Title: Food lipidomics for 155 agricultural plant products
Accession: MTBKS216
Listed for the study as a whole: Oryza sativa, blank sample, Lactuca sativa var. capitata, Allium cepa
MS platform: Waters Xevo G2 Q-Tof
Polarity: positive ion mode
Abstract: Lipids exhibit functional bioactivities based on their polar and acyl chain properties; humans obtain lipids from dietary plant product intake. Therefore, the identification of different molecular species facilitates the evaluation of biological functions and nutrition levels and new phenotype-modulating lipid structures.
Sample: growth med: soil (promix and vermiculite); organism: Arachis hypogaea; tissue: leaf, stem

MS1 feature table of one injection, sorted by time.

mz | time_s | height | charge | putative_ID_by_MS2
809.559 | 187 | 4.0e3 | - |
832.571 | 187 | 3.5e3 | 1 |
450.356 | 187 | 3.4e3 | - |
413.266 | 187 | 2.3e3 | - |
790.528 | 189 | 6.4e3 | 1 |
436.343 | 189 | 2.5e3 | 1 |
798.568 | 190 | 2.2e3 | - |
813.518 | 190 | 2.2e3 | - |
371.315 | 190 | 4.3e3 | 1 |
808.555 | 192 | 8.0e3 | - |
463.379 | 192 | 3.7e3 | 1 |
856.525 | 192 | 5.0e4 | 1 | SQDG 36:6, C45H74O12S [M+NH4]+
826.598 | 192 | 1.3e4 | 1 |
784.549 | 193 | 2.6e4 | 1 |
422.805 | 193 | 3.3e3 | 1 |
430.800 | 193 | 3.0e3 | 2 |
401.782 | 193 | 2.5e3 | 2 |
312.325 | 196 | 2.8e4 | - |
383.367 | 196 | 1.3e4 | 1 |
580.458 | 196 | 9.3e3 | - |
926.586 | 196 | 4.7e3 | 1 |
395.367 | 198 | 1.8e4 | - |
592.457 | 198 | 1.7e4 | 1 | C35H62NO6+
739.511 | 198 | 5.9e3 | - |
255.211 | 198 | 3.1e3 | - |
774.565 | 198 | 2.6e3 | 1 |
597.414 | 198 | 2.5e3 | - |
832.528 | 198 | 2.3e3 | 1 |
772.549 | 199 | 2.5e3 | - |
338.341 | 200 | 8.2e4 | 1 | C22H44NO+
675.674 | 200 | 1.1e4 | - |
810.567 | 201 | 2.6e3 | 1 |
859.540 | 202 | 2.0e4 | - |
940.595 | 202 | 1.7e4 | - | C50H86NO15+
397.382 | 204 | 3.7e4 | - |
594.471 | 204 | 2.7e4 | 1 |
969.556 | 204 | 4.7e3 | - |
597.479 | 204 | 2.5e3 | - |
551.422 | 208 | 4.5e5 | 1 |
568.425 | 208 | 7.6e4 | - |
569.431 | 208 | 6.2e4 | 1 |
953.561 | 208 | 3.9e4 | - |
567.418 | 208 | 1.8e4 | - |
613.423 | 208 | 1.5e4 | - |
459.360 | 208 | 8.6e3 | - |
345.258 | 208 | 6.0e3 | - |
175.148 | 208 | 4.9e3 | - |
419.314 | 208 | 4.5e3 | - |
534.415 | 208 | 3.2e3 | - |
834.535 | 210 | 1.8e5 | - |
836.539 | 210 | 3.5e4 | - |
740.519 | 210 | 2.1e4 | - |
764.527 | 210 | 2.0e4 | 1 |
585.429 | 210 | 1.7e4 | 1 |
724.486 | 210 | 7.4e3 | - |
784.541 | 210 | 6.1e3 | - |
742.519 | 210 | 2.8e3 | - |
786.529 | 210 | 2.1e3 | - |
954.610 | 212 | 1.3e6 | - |
851.544 | 212 | 1.0e4 | - |
996.643 | 212 | 6.8e3 | - |
959.575 | 212 | 3.7e3 | - |
861.557 | 214 | 9.1e3 | - |
778.537 | 217 | 3.2e5 | 1 | PC 36:6, C44H76NO8P [M+H]+
931.619 | 217 | 2.4e4 | - |
573.487 | 217 | 2.1e4 | 1 |
763.529 | 219 | 1.2e4 | - |
746.503 | 219 | 7.5e3 | - |
766.539 | 219 | 6.6e3 | - |
568.427 | 221 | 3.6e4 | - |
726.506 | 221 | 3.6e4 | 1 |
838.554 | 221 | 1.4e4 | - |
790.549 | 221 | 5.5e3 | 1 |
808.558 | 221 | 3.7e3 | - |
953.565 | 221 | 3.4e3 | - |
710.481 | 221 | 3.1e3 | - |
551.423 | 223 | 1.2e5 | 1 |
957.633 | 223 | 1.1e5 | 1 |
575.502 | 223 | 5.1e4 | 1 |
754.538 | 223 | 1.3e4 | 1 |
533.412 | 223 | 2.2e3 | - |
459.358 | 223 | 2.1e3 | - |
337.269 | 225 | 7.8e3 | 1 |
616.492 | 225 | 6.7e3 | - |
614.413 | 225 | 2.1e3 | - |
792.561 | 227 | 3.0e6 | 1 |
614.485 | 227 | 1.6e5 | - |
335.258 | 227 | 3.5e4 | 1 |
833.588 | 227 | 2.2e4 | - |
776.539 | 227 | 2.0e4 | - |
758.528 | 227 | 8.1e3 | - |
333.242 | 227 | 6.4e3 | - |
1557.091 | 227 | 4.1e3 | - |
630.509 | 227 | 3.8e3 | - |
780.552 | 230 | 4.0e5 | 1 | C44H78NO8P [M+H]+
862.570 | 230 | 2.2e4 | 1 |
702.507 | 230 | 1.8e4 | 1 |
1465.028 | 230 | 1.0e4 | - |
1477.044 | 230 | 4.6e3 | - |
685.478 | 230 | 4.0e3 | - |
932.630 | 232 | 9.4e5 | - |
549.487 | 232 | 7.1e4 | 1 |
721.500 | 232 | 3.5e4 | 1 |
728.521 | 232 | 2.5e4 | 1 |
730.536 | 232 | 1.2e4 | - |
1492.049 | 232 | 9.6e3 | - |
1501.050 | 232 | 6.6e3 | - |
743.536 | 232 | 6.3e3 | - |
599.500 | 232 | 5.0e3 | - |
711.495 | 232 | 4.3e3 | 1 |
958.645 | 234 | 1.1e5 | 1 |
768.560 | 234 | 9.4e4 | 1 |
430.375 | 234 | 1.6e4 | - |
589.482 | 234 | 1.6e4 | - |
1468.031 | 234 | 4.2e3 | - |
445.366 | 234 | 3.9e3 | - |
806.569 | 234 | 2.3e3 | - |
551.501 | 236 | 1.4e5 | - |
723.516 | 236 | 6.7e4 | - |
764.542 | 236 | 6.4e4 | 1 |
575.502 | 236 | 6.0e4 | 1 |
1479.063 | 236 | 4.1e4 | - |
747.516 | 236 | 4.1e4 | 1 |
1503.064 | 236 | 2.5e4 | 1 |
1446.029 | 236 | 1.0e4 | - |
725.521 | 236 | 7.0e3 | - |
1487.066 | 236 | 5.3e3 | - |
1468.051 | 236 | 3.7e3 | - |
814.599 | 236 | 2.0e3 | - |
756.551 | 238 | 1.1e6 | 1 | C42H78NO8P [M+H]+
794.576 | 238 | 5.4e5 | 1 |
714.505 | 238 | 1.3e5 | 1 | PE 34:3, C39H72NO8P [M+H]+
1539.119 | 238 | 1.3e4 | - |
1518.081 | 238 | 8.7e3 | 1 |
617.507 | 238 | 8.7e3 | - |
1513.103 | 238 | 8.2e3 | - |
1463.041 | 238 | 7.1e3 | - |
760.556 | 238 | 5.8e3 | - |
597.489 | 238 | 5.6e3 | - |
1529.090 | 238 | 3.3e3 | 1 |
1494.069 | 238 | 2.9e3 | - |
782.566 | 240 | 9.8e5 | 1 |
577.517 | 240 | 8.4e4 | 1 |
741.523 | 240 | 8.3e4 | - |
766.556 | 240 | 8.1e4 | 1 |
749.530 | 240 | 4.7e4 | 1 |
704.520 | 240 | 4.6e4 | 1 |
1469.056 | 240 | 3.0e4 | 1 |
744.551 | 240 | 1.9e4 | 1 |
1532.095 | 240 | 1.5e4 | 1 |
1443.041 | 240 | 1.4e4 | 1 |
1489.044 | 240 | 1.1e4 | - |
687.494 | 240 | 1.1e4 | 1 |
1522.083 | 240 | 1.1e4 | 1 |
1498.077 | 240 | 7.2e3 | - |
1544.100 | 240 | 5.0e3 | - |
1429.019 | 240 | 3.8e3 | 1 |
1456.033 | 240 | 2.6e3 | - |
1400.994 | 240 | 2.5e3 | - |
934.641 | 243 | 2.0e5 | 1 |
946.643 | 243 | 1.1e4 | 1 |
732.550 | 245 | 1.8e4 | 1 |
678.503 | 245 | 4.4e3 | - |
1445.056 | 247 | 5.8e3 | - |
770.573 | 249 | 3.5e5 | 1 |
1516.125 | 249 | 8.8e4 | 1 |
591.497 | 249 | 6.3e4 | - |
773.583 | 249 | 1.0e4 | - |
1513.110 | 249 | 9.7e3 | 1 |
753.547 | 249 | 8.3e3 | - |
313.274 | 249 | 7.5e3 | 1 |
573.486 | 249 | 7.2e3 | - |
1541.131 | 249 | 5.9e3 | - |
335.260 | 249 | 5.8e3 | - |
759.859 | 249 | 4.3e3 | - |
758.781 | 249 | 3.7e3 | - |
1540.172 | 249 | 2.8e3 | - |
758.565 | 251 | 2.2e6 | 1 | PC 34:2, C42H80NO8P [M+H]+
716.518 | 251 | 4.0e5 | 1 | PE 34:2, C39H74NO8P [M+H]+
1474.078 | 251 | 6.2e4 | 1 |
1432.032 | 251 | 3.3e4 | 1 |
1421.050 | 251 | 4.1e3 | 1 |
720.546 | 251 | 2.6e3 | - |
759.794 | 251 | 2.3e3 | - |
796.588 | 253 | 2.2e5 | 1 |
960.657 | 253 | 1.8e5 | 1 |
910.641 | 253 | 7.3e4 | 1 |
617.512 | 253 | 3.2e4 | - |
951.580 | 253 | 1.4e4 | 1 |
1495.077 | 253 | 8.7e3 | 1 |
1537.122 | 253 | 6.3e3 | - |
816.615 | 253 | 6.1e3 | - |
779.559 | 253 | 4.3e3 | - |
599.498 | 253 | 4.0e3 | - |
1447.064 | 255 | 3.3e3 | - |
936.661 | 258 | 6.9e4 | - |
630.508 | 258 | 5.8e4 | 1 | DG 36:6, C39H64O5 [M+NH4]+
579.533 | 258 | 5.3e4 | - |
768.572 | 258 | 4.0e4 | 1 |
751.548 | 258 | 2.5e4 | - |
706.536 | 258 | 6.4e3 | 1 |
746.570 | 258 | 6.3e3 | 1 |
1543.146 | 258 | 4.3e3 | 1 |
551.425 | 260 | 7.7e3 | 1 |
784.582 | 262 | 3.9e5 | 1 |
430.379 | 262 | 5.8e4 | - |
742.536 | 262 | 3.7e4 | 1 | PE 36:3, C41H76NO8P [M+H]+
429.372 | 262 | 3.2e4 | - |
732.551 | 262 | 1.5e4 | 1 |
788.623 | 262 | 1.2e4 | - |
1500.103 | 262 | 5.5e3 | - |
842.637 | 262 | 3.7e3 | 1 |
437.471 | 262 | 3.6e3 | - |
692.520 | 262 | 2.9e3 | - |
1527.135 | 262 | 2.6e3 | - |
772.588 | 264 | 1.4e5 | 1 | C43H83NO8P+
734.567 | 264 | 4.3e4 | 1 |
810.601 | 264 | 9.1e3 | 1 |
730.535 | 264 | 6.2e3 | - |
313.274 | 264 | 5.4e3 | - |
813.616 | 264 | 3.9e3 | - |
337.273 | 264 | 3.8e3 | - |
603.531 | 264 | 3.4e3 | - |
925.526 | 264 | 3.2e3 | - |
811.617 | 264 | 2.5e3 | - |
962.676 | 266 | 9.7e4 | 1 |
907.520 | 268 | 5.0e5 | 1 |
906.509 | 268 | 1.1e4 | - |
569.435 | 268 | 7.4e3 | 1 |
568.423 | 268 | 6.6e3 | - |
719.546 | 268 | 6.0e3 | - |
760.582 | 271 | 1.4e5 | 1 | PC 34:1, C42H82NO8P [M+H]+
905.509 | 271 | 6.3e3 | - |
816.574 | 271 | 3.5e3 | - |
798.607 | 272 | 1.1e5 | 1 |
619.528 | 272 | 1.7e4 | 1 |
781.575 | 272 | 3.1e3 | - |
405.374 | 272 | 2.8e3 | - |
601.514 | 272 | 2.3e3 | - |
632.523 | 275 | 7.2e4 | 1 | DG 36:5, C39H66O5 [M+NH4]+
967.543 | 275 | 2.1e4 | 1 |
964.582 | 275 | 8.8e3 | 1 |
748.594 | 275 | 6.2e3 | - |
786.599 | 277 | 6.3e5 | 1 | C44H85NO8P+
744.552 | 277 | 7.1e4 | 1 |
988.690 | 277 | 1.7e4 | - |
938.676 | 277 | 1.0e4 | - |
824.622 | 277 | 2.8e3 | - |
598.491 | 277 | 2.1e3 | - |
1572.194 | 279 | 7.7e3 | 1 |
844.652 | 279 | 5.5e3 | 1 |
774.606 | 280 | 1.6e4 | 1 |
537.536 | 280 | 8.9e3 | - |
889.510 | 280 | 3.6e3 | - |
690.507 | 282 | 4.0e3 | 1 |
905.585 | 282 | 2.9e3 | - |
907.519 | 285 | 1.0e5 | 1 |
776.615 | 285 | 1.0e4 | 1 |
885.549 | 285 | 2.8e3 | 1 |
906.523 | 285 | 2.8e3 | - |
608.522 | 287 | 8.5e4 | 1 |
335.256 | 287 | 2.5e3 | - |
816.652 | 289 | 1.3e5 | 1 |
800.620 | 289 | 5.1e4 | 1 |
429.370 | 289 | 1.8e4 | 1 |
654.600 | 289 | 1.6e4 | - |
591.497 | 289 | 1.1e4 | - |
621.540 | 289 | 5.4e3 | - |
337.270 | 289 | 3.4e3 | - |
770.568 | 289 | 2.8e3 | 1 |
805.576 | 289 | 2.7e3 | - |
838.638 | 289 | 2.4e3 | - |
649.552 | 289 | 2.4e3 | - |
634.537 | 291 | 6.9e4 | 1 |
812.613 | 291 | 1.0e4 | 1 |
573.488 | 291 | 1.0e4 | 1 |
445.366 | 291 | 5.2e3 | - |
516.439 | 293 | 2.6e4 | - |
617.510 | 293 | 1.0e4 | 1 |
599.501 | 293 | 9.3e3 | 1 |
762.598 | 293 | 7.1e3 | 1 |
779.633 | 293 | 3.3e3 | - |
891.522 | 295 | 4.0e4 | 1 |
894.530 | 295 | 5.8e3 | 1 |
451.355 | 295 | 5.2e3 | - |
903.558 | 295 | 3.4e3 | - |
870.560 | 295 | 2.0e3 | - |
890.519 | 297 | 6.5e3 | - |
780.636 | 297 | 3.5e3 | - |
788.612 | 299 | 4.7e4 | 1 | PC 36:1, C44H86NO8P [M+H]+
798.644 | 299 | 1.2e4 | 1 |
826.641 | 300 | 6.0e3 | - |
830.670 | 302 | 3.5e4 | - |
832.676 | 302 | 6.2e3 | 1 |
668.616 | 302 | 3.8e3 | - |
774.588 | 302 | 2.0e3 | - |
610.539 | 304 | 1.1e5 | 1 | C37H72NO5+
663.452 | 304 | 2.7e4 | 1 | Tris(2,4-di-tert-butylphenyl)phosphate, C42H63O4P [M+H]+
313.273 | 304 | 1.1e4 | - |
772.580 | 304 | 1.1e4 | - |
680.478 | 304 | 6.1e3 | - |
652.580 | 304 | 5.0e3 | - |
593.510 | 304 | 4.9e3 | - |
551.424 | 304 | 4.7e3 | 1 |
911.537 | 304 | 3.7e3 | 1 |
611.471 | 304 | 2.1e3 | 1 |
925.532 | 306 | 4.4e3 | 1 |
575.502 | 308 | 2.4e4 | 1 |
814.629 | 308 | 1.8e4 | 1 | PC 38:2, C46H88NO8P [M+H]+
636.556 | 308 | 1.1e4 | 1 |
690.503 | 308 | 3.7e3 | - |
886.555 | 310 | 3.2e4 | 1 |
804.646 | 310 | 5.1e3 | - |
893.540 | 314 | 8.7e5 | 1 |
894.424 | 314 | 9.2e3 | - |
1340.303 | 314 | 2.4e3 | 2 |
893.316 | 314 | 2.1e3 | - |
892.533 | 316 | 1.0e5 | - |
570.442 | 316 | 1.2e4 | 1 |
937.532 | 316 | 4.9e3 | 1 |
844.685 | 317 | 1.1e5 | 1 | C48H93NO10 [M+H]+
682.633 | 317 | 1.0e4 | 1 |
907.521 | 317 | 6.0e3 | - |
909.524 | 317 | 4.1e3 | - |
552.431 | 320 | 4.6e4 | - |
885.550 | 320 | 1.5e4 | - |
586.540 | 320 | 5.6e3 | - |
887.563 | 320 | 3.8e3 | 1 |
788.614 | 320 | 3.2e3 | - | PC 36:1, C44H86NO8P [M+H]+
619.524 | 320 | 2.0e3 | - |
953.562 | 322 | 3.6e4 | 1 |
758.566 | 322 | 6.9e3 | 1 | PC 34:2, C42H80NO8P [M+H]+
580.543 | 322 | 6.8e3 | - |
690.505 | 322 | 3.6e3 | - |
787.603 | 322 | 3.2e3 | - |
952.555 | 322 | 3.1e3 | - |
806.662 | 322 | 2.7e3 | 1 |
931.594 | 322 | 2.3e3 | - |
671.408 | 322 | 2.2e3 | - |
544.471 | 324 | 2.1e4 | - |
429.371 | 324 | 1.9e4 | 1 | C29H49O2+
612.556 | 324 | 6.4e3 | - |
828.656 | 324 | 2.2e3 | - |
535.428 | 326 | 2.9e4 | 1 |
553.435 | 326 | 2.3e4 | 1 |
826.676 | 326 | 2.0e4 | - |
784.657 | 326 | 1.8e4 | 1 |
551.423 | 326 | 4.3e3 | - |
873.534 | 326 | 3.0e3 | - |
840.652 | 326 | 2.2e3 | - |
749.621 | 328 | 1.9e4 | 1 |
858.699 | 330 | 3.5e4 | 1 | C49H95NO10 [M+H]+
696.650 | 330 | 3.6e3 | - |
841.666 | 330 | 3.2e3 | - |
578.528 | 330 | 2.7e3 | - |
852.668 | 332 | 2.0e4 | 1 |
800.614 | 332 | 1.0e4 | 1 | PE 40:2, C45H86NO8P [M+H]+
951.589 | 332 | 2.9e3 | - |
893.538 | 334 | 2.7e5 | 1 |
892.532 | 334 | 2.8e4 | - |
638.569 | 334 | 1.9e4 | 1 | C39H76NO5+
603.533 | 336 | 5.1e3 | 1 |
550.416 | 336 | 3.4e3 | - |
640.622 | 337 | 6.1e3 | - |
593.599 | 337 | 2.1e3 | - |
854.683 | 340 | 4.2e4 | 1 | C53H92NO7+
915.559 | 340 | 3.6e3 | 1 |
652.622 | 340 | 3.4e3 | - |
991.612 | 340 | 2.4e3 | - |
682.632 | 341 | 4.0e4 | 1 | C42H83NO5 [M+H]+
978.752 | 341 | 6.8e3 | 1 |
554.439 | 341 | 3.9e3 | 1 |
995.765 | 343 | 2.4e3 | - |
756.552 | 344 | 2.1e3 | 1 |
872.714 | 345 | 6.6e4 | 1 | C50H97NO10 [M+H]+
826.626 | 345 | 5.7e3 | 1 |
664.585 | 345 | 3.8e3 | 1 |
894.700 | 345 | 3.0e3 | 1 |
1046.764 | 345 | 2.5e3 | 1 |
1070.788 | 345 | 2.1e3 | 1 |
843.666 | 346 | 1.0e4 | - |
710.663 | 346 | 6.4e3 | - |
816.646 | 346 | 5.0e3 | 1 |
782.566 | 346 | 2.4e3 | 1 |
869.554 | 347 | 1.3e4 | 1 |
814.627 | 347 | 1.1e4 | 1 | C46H89NO8P+
887.566 | 347 | 9.9e3 | 1 |
844.683 | 347 | 3.8e3 | - |
614.570 | 347 | 3.6e3 | 1 |
854.683 | 349 | 7.0e4 | 1 | C53H92NO7+
903.560 | 349 | 7.8e3 | 1 |
1052.773 | 351 | 3.2e4 | 1 |
684.647 | 353 | 2.1e4 | - | C42H86NO5+
616.563 | 353 | 4.2e3 | 1 |
517.295 | 354 | 5.2e3 | - |
935.577 | 354 | 2.5e3 | - |
666.637 | 356 | 2.8e4 | 1 |
696.647 | 356 | 1.1e4 | 1 |
798.638 | 356 | 1.0e4 | 1 |
856.697 | 357 | 9.9e4 | 1 | *OCC1OC(OC2CCC3(C)C(=CCC4C3CCC3(C)C(C(C)CCC(CC)C(C)C)CCC43)C2)C(O)C(O)C1O with * = one 18:2 acyl chain, C53H90O7 [M+NH4]+
